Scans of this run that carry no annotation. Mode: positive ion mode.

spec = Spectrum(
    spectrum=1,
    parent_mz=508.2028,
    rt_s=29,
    m_z=[399.2354, 279.0377, 269.1245, 241.1292, 167.0894, 166.0851, 163.0584, 149.0597, 148.0595, 145.0475, 127.0379, 121.0829, 120.0795],
    abundance=[9, 5, 6, 10, 9, 74, 9, 7, 5, 9, 5, 7, 100]
)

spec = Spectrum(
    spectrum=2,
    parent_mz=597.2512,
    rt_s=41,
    m_z=[365.1061, 255.1332, 255.1045, 254.1004, 238.1255, 237.1223, 219.1120, 176.1245, 176.1033, 175.1221, 163.1182, 158.0943, 149.1142, 148.1107],
    abundance=[21, 15, 7, 21, 8, 53, 19, 15, 11, 100, 4, 7, 5, 50]
)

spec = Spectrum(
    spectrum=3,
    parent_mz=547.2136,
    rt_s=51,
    m_z=[365.1082, 205.0976, 190.0745, 189.0722, 188.0699, 159.0903, 146.0595],
    abundance=[14, 26, 4, 12, 100, 5, 20]
)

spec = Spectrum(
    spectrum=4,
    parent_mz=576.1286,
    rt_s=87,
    m_z=[416.0845, 415.0821, 398.0733, 397.0710, 345.1114, 327.1016, 272.0435, 254.0337, 236.0231, 228.0545, 218.0132, 210.0427, 192.0327, 105.0321],
    abundance=[16, 85, 12, 44, 22, 28, 25, 100, 42, 25, 17, 31, 24, 10]
)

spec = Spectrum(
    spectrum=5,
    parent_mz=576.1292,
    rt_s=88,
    m_z=[416.0816, 415.0815, 397.0709, 345.1116, 327.1010, 272.0439, 255.0355, 254.0332, 236.0231, 228.0540, 218.0114, 210.0430, 192.0322, 105.0322],
    abundance=[16, 77, 30, 20, 22, 24, 13, 100, 42, 26, 15, 36, 20, 12]
)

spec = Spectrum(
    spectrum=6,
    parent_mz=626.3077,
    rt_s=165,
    m_z=[624.0346, 623.0311, 622.0297, 559.0161, 541.0081],
    abundance=[27, 100, 6, 4, 12]
)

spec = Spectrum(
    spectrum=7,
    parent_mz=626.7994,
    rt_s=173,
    m_z=[625.0343, 624.0344, 623.0309, 542.0047, 541.0114, 513.3151, 478.9872, 477.9972, 385.2598, 369.1413, 241.0833, 183.1483, 175.1149],
    abundance=[10, 100, 39, 10, 13, 8, 8, 4, 22, 6, 7, 4, 5]
)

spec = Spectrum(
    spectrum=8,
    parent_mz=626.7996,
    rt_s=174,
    m_z=[625.0364, 624.0363, 623.0306, 622.0282, 542.0051, 541.0106, 540.0026, 385.2565, 175.1171],
    abundance=[9, 100, 51, 5, 6, 6, 5, 11, 5]
)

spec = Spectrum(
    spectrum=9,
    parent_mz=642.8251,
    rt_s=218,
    m_z=[640.2939, 629.3244, 528.2789, 303.1372, 302.1343, 241.1298, 205.0808, 155.0804, 127.0853, 70.0645],
    abundance=[4, 5, 7, 15, 100, 4, 9, 21, 5, 6]
)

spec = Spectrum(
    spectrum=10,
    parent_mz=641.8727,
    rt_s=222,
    m_z=[440.2589, 303.1337, 302.1348, 245.1329, 244.1291, 227.1024, 226.1165, 201.1211, 197.1278, 173.1261, 155.0828, 147.0763, 129.1034, 70.0641],
    abundance=[4, 5, 31, 13, 100, 10, 4, 6, 4, 15, 5, 25, 10, 6]
)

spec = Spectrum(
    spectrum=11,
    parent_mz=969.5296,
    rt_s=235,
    m_z=[969.5309, 823.4885, 822.4651, 742.3894, 723.4094, 645.3362, 644.3383, 643.3322, 610.3144, 496.2760, 397.2079, 369.2130, 284.1242, 228.1334],
    abundance=[60, 12, 15, 11, 28, 9, 33, 100, 20, 28, 36, 15, 35, 14]
)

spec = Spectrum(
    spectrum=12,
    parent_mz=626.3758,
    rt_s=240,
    m_z=[624.0358, 623.0319, 559.0188, 541.0091, 516.2845, 501.7816, 501.2743, 329.2187, 230.1433, 129.1008],
    abundance=[27, 100, 5, 12, 5, 5, 11, 6, 11, 13]
)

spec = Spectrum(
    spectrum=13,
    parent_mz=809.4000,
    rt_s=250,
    m_z=[809.4003, 489.2350, 416.2324, 415.2346, 318.1805, 268.1650, 245.1112, 217.1331, 211.1442, 205.0965, 188.0706, 184.1493, 183.1484, 70.0632],
    abundance=[86, 18, 15, 60, 23, 13, 41, 12, 49, 16, 17, 12, 100, 13]
)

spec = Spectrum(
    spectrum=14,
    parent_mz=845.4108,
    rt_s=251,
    m_z=[845.4120, 743.8681, 743.3659, 416.2368, 415.2338, 318.1800, 268.1656, 212.1477, 211.1434, 205.0968, 188.0699, 184.1517, 183.1484, 70.0643],
    abundance=[82, 7, 11, 19, 61, 15, 11, 7, 53, 16, 14, 11, 100, 10]
)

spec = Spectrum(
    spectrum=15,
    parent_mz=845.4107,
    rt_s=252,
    m_z=[845.4109, 743.8693, 743.3654, 598.2804, 416.2364, 415.2354, 355.2007, 318.1786, 268.1618, 211.1433, 205.0966, 188.0685, 184.1521, 183.1487],
    abundance=[71, 7, 8, 8, 20, 61, 7, 16, 8, 40, 13, 14, 11, 100]
)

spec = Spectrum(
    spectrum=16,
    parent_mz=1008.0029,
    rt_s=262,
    m_z=[1008.0025, 951.4587, 905.9557, 905.4541, 546.2731, 535.3247, 422.2380, 416.2362, 415.2345, 325.1869, 318.1792, 212.1008, 211.1441, 183.1479],
    abundance=[100, 5, 5, 4, 4, 6, 7, 10, 47, 15, 6, 11, 24, 16]
)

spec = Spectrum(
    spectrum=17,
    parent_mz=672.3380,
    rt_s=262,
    m_z=[422.2395, 415.2314, 325.1861, 318.1815, 212.1030, 211.1436, 205.0960, 189.0746, 188.0694, 184.1519, 183.1481, 159.0909, 146.0599, 129.1009],
    abundance=[8, 8, 13, 5, 24, 18, 31, 15, 100, 5, 27, 19, 14, 8]
)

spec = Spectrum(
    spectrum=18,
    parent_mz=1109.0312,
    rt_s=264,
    m_z=[1109.0320, 951.9568, 951.4599, 950.9592, 546.2740, 527.2479, 422.2395, 416.2364, 415.2340, 318.1817, 316.1480, 212.1025, 211.1434, 183.1487],
    abundance=[44, 14, 33, 31, 14, 11, 12, 26, 100, 11, 11, 42, 36, 22]
)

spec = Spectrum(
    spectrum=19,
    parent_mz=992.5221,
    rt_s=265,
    m_z=[990.5502, 990.0486, 897.4715, 656.4124, 655.4084, 654.8940, 654.3958, 521.2528, 315.2051, 274.0943, 261.1211, 187.1088, 136.0757, 129.1013],
    abundance=[100, 82, 5, 9, 5, 13, 19, 4, 6, 7, 4, 7, 5, 7]
)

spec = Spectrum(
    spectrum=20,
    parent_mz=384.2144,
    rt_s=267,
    m_z=[384.2115, 201.1487, 184.0723, 124.9979, 104.1053, 86.0940],
    abundance=[4, 7, 100, 16, 23, 6]
)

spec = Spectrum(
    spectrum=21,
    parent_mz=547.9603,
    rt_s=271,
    m_z=[376.7223, 376.2168, 313.6930, 295.1436, 268.1512, 267.1480, 245.1275, 227.1010, 219.1473, 217.1321, 199.1084, 186.1224, 129.1008, 120.0797],
    abundance=[12, 22, 14, 17, 13, 26, 12, 26, 12, 21, 14, 15, 23, 100]
)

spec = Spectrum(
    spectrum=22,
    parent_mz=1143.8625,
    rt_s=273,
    m_z=[1143.8649, 1069.3092, 413.2434, 399.2630, 301.1960, 300.1937, 298.2156, 211.1456, 203.1399, 185.1293, 183.1507, 157.1322, 129.1033, 86.0973],
    abundance=[20, 7, 18, 8, 15, 100, 10, 31, 7, 42, 23, 22, 8, 9]
)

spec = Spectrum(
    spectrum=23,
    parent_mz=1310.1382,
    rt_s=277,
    m_z=[1310.1359, 929.4454, 719.3494, 718.3470, 700.3363, 690.3525, 606.2682, 605.2620, 546.2806, 534.2247, 416.2393, 415.2380, 211.1454, 183.1507],
    abundance=[100, 6, 14, 38, 6, 13, 8, 23, 8, 11, 12, 48, 11, 5]
)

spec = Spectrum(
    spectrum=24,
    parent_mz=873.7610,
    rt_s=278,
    m_z=[719.3491, 718.3483, 690.3500, 605.2604, 534.2241, 416.2409, 415.2364, 318.1841, 212.1038, 211.1457, 205.0975, 188.0714, 183.1506, 159.0929],
    abundance=[33, 50, 19, 33, 21, 26, 100, 25, 33, 45, 57, 91, 75, 20]
)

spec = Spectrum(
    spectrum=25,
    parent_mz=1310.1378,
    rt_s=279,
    m_z=[1310.1343, 929.4426, 719.3514, 718.3464, 700.3345, 690.3485, 606.2635, 605.2669, 587.2471, 534.2230, 416.2387, 415.2369, 211.1454, 183.1507],
    abundance=[100, 11, 15, 53, 11, 14, 9, 26, 8, 10, 11, 61, 22, 10]
)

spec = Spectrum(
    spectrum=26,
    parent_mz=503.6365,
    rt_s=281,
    m_z=[371.1973, 334.1749, 260.1978, 249.1611, 225.1718, 193.0972, 136.0757, 129.0668, 91.0542, 86.0979],
    abundance=[7, 11, 5, 9, 6, 15, 100, 5, 8, 8]
)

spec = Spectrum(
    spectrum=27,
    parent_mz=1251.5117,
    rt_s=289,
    m_z=[1143.6281, 1143.1295, 1142.6255, 1142.1292, 762.0858, 639.3571, 638.3585, 537.3087, 409.2462, 395.2717, 340.1647, 308.1993, 296.1979, 197.1299],
    abundance=[60, 80, 91, 94, 38, 43, 100, 44, 49, 48, 44, 42, 91, 52]
)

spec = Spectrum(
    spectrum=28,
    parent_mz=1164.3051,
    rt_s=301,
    m_z=[1159.5337, 1158.5328, 1059.4574, 876.4175, 647.3013, 534.2231, 416.2400, 415.2359, 318.1845, 212.1025, 211.1461, 188.0719, 183.1509, 136.0760],
    abundance=[22, 34, 19, 19, 19, 28, 29, 100, 21, 20, 44, 25, 44, 25]
)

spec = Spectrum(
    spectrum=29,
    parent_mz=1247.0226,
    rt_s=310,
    m_z=[1247.0239, 1151.7052, 1139.5784, 1139.0803, 929.4996, 872.4528, 731.4547, 441.3120, 429.2180, 428.2166, 415.2361, 211.1448, 159.0918, 136.0765],
    abundance=[19, 23, 18, 20, 17, 17, 18, 22, 23, 100, 30, 20, 17, 28]
)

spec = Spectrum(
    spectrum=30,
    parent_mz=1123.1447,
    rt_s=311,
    m_z=[1008.5524, 731.4579, 730.9567, 441.3094, 421.1748, 310.2141, 292.1306, 231.1701, 213.1600, 197.1292, 185.1656, 169.1338, 136.0754, 120.0805],
    abundance=[56, 75, 96, 83, 64, 89, 56, 74, 70, 100, 58, 83, 80, 69]
)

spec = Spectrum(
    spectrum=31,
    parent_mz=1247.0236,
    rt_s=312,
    m_z=[929.4977, 662.3052, 429.2196, 428.2164, 415.2358, 331.1622, 261.0897, 245.1306, 233.1005, 217.1354, 183.1497, 159.0941, 136.0742, 120.0805],
    abundance=[10, 11, 24, 100, 19, 17, 11, 18, 13, 14, 12, 11, 35, 12]
)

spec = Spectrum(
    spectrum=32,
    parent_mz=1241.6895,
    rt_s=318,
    m_z=[1151.6964, 1131.5773, 1131.0806, 921.4998, 920.9962, 864.9530, 864.4563, 808.4113, 807.9130, 734.3774, 731.4573, 730.9572, 649.3250, 441.3098],
    abundance=[75, 72, 65, 49, 54, 61, 67, 58, 53, 63, 57, 70, 82, 100]
)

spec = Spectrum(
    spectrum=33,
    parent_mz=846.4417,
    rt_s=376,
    m_z=[438.1960, 437.1937, 416.2137, 415.2127, 281.1389, 135.0794, 120.0877, 119.0844],
    abundance=[12, 100, 10, 35, 14, 18, 4, 44]
)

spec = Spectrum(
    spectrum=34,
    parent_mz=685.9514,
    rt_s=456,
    m_z=[331.1659, 289.1628, 188.1048, 177.1122, 166.0885, 144.0766, 133.0858, 89.0578],
    abundance=[20, 21, 16, 47, 16, 100, 74, 46]
)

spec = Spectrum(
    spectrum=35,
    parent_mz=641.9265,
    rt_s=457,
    m_z=[639.4011, 333.1918, 289.1627, 257.2488, 221.1356, 213.2217, 188.0996, 177.1114, 166.0862, 155.0986, 144.0760, 133.0844, 89.0594, 85.1022],
    abundance=[12, 30, 18, 10, 16, 14, 13, 31, 26, 21, 28, 100, 57, 12]
)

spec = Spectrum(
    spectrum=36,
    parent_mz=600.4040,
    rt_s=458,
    m_z=[598.3658, 597.8731, 597.3655, 551.3113, 377.2188, 333.1895, 289.1595, 221.1387, 177.1114, 166.0895, 144.0771, 133.0853, 102.0669, 89.0582],
    abundance=[43, 63, 87, 18, 37, 58, 23, 23, 88, 20, 71, 100, 22, 80]
)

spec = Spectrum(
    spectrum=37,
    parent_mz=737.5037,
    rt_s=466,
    m_z=[737.5010, 734.5671, 274.0529, 185.0768, 184.0729],
    abundance=[100, 6, 5, 8, 66]
)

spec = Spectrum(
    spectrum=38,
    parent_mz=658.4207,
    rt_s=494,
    m_z=[658.4202, 177.1126, 166.0908],
    abundance=[100, 7, 6]
)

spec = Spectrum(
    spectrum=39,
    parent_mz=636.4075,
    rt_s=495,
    m_z=[636.4066, 633.9017, 633.3907, 377.2148, 333.1923, 177.1122, 144.0744, 133.0842, 89.0590],
    abundance=[100, 3, 3, 2, 3, 3, 4, 8, 5]
)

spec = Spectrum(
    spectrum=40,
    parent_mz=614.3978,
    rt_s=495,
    m_z=[614.3924, 377.2130, 367.2516, 333.1862, 177.1156, 166.0887, 144.0784, 133.0831, 89.0579],
    abundance=[100, 2, 2, 2, 4, 3, 2, 3, 4]
)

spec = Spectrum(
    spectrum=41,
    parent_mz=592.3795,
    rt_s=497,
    m_z=[592.3798, 367.2450, 184.0709, 133.0827],
    abundance=[100, 4, 27, 6]
)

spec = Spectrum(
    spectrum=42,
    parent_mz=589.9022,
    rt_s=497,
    m_z=[587.5508, 367.2485, 184.0744, 133.0846],
    abundance=[100, 36, 46, 24]
)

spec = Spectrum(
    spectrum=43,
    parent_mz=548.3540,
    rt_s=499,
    m_z=[548.3546, 545.3465, 333.1934, 177.1128, 133.0857],
    abundance=[100, 7, 6, 8, 4]
)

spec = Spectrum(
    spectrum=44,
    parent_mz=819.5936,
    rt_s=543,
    m_z=[422.2986, 421.2932, 184.0726],
    abundance=[29, 100, 17]
)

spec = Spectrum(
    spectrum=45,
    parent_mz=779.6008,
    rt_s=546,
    m_z=[723.5088, 599.5048, 591.5272, 577.5236, 422.2949, 421.2937, 381.2973, 365.1067, 184.0711, 146.9797],
    abundance=[9, 5, 5, 8, 26, 100, 18, 5, 20, 9]
)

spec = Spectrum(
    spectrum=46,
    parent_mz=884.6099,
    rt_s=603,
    m_z=[884.6064, 305.9779],
    abundance=[100, 5]
)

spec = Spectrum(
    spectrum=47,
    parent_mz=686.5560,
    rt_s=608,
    m_z=[668.5410, 507.5015, 506.4946, 488.4849, 269.2654, 268.2621, 264.2654, 251.2560, 250.2531, 238.2533],
    abundance=[7, 8, 8, 5, 5, 13, 14, 20, 100, 7]
)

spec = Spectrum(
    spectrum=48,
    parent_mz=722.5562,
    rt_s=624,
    m_z=[722.5560, 365.1110],
    abundance=[100, 2]
)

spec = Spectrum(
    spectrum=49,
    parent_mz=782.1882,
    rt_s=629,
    m_z=[782.1831, 365.1039, 184.0731, 125.0001],
    abundance=[31, 8, 100, 6]
)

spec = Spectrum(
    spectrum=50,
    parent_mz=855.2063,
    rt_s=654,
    m_z=[855.2056, 431.0827, 373.0978, 372.0982, 361.0259, 360.0368, 357.0692, 356.0699, 355.0712, 300.0608, 299.0616, 285.0109, 224.0625, 223.0601],
    abundance=[100, 6, 8, 10, 9, 9, 16, 23, 21, 10, 18, 8, 7, 7]
)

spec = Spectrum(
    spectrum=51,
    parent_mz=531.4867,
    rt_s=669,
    m_z=[531.4872, 366.1136, 365.1054, 190.8988],
    abundance=[100, 7, 51, 5]
)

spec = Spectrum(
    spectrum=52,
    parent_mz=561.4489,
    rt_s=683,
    m_z=[561.4480, 559.5212, 559.3726, 366.1136, 257.2111],
    abundance=[100, 41, 5, 6, 6]
)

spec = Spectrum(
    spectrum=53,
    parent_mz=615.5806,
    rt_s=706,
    m_z=[615.5806, 365.1066, 173.9884],
    abundance=[100, 10, 5]
)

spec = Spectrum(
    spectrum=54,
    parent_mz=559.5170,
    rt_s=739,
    m_z=[559.5175, 365.1057, 173.9893],
    abundance=[100, 24, 12]
)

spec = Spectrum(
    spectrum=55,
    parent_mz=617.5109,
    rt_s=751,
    m_z=[617.5137, 615.5777, 558.0130, 540.0090, 455.9883, 365.1096, 237.9823, 215.9957],
    abundance=[100, 33, 13, 37, 11, 14, 21, 15]
)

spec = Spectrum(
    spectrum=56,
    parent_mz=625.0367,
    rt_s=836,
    m_z=[623.0319, 622.0285, 558.0162, 540.0056, 477.9888],
    abundance=[18, 100, 4, 12, 4]
)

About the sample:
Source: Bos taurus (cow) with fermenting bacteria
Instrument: maXis
Material: milk with yogurt culture
Brand: homemade (Horizon milk + Voskos yogurt)
Extract: ethanol-water (19:1)
Method: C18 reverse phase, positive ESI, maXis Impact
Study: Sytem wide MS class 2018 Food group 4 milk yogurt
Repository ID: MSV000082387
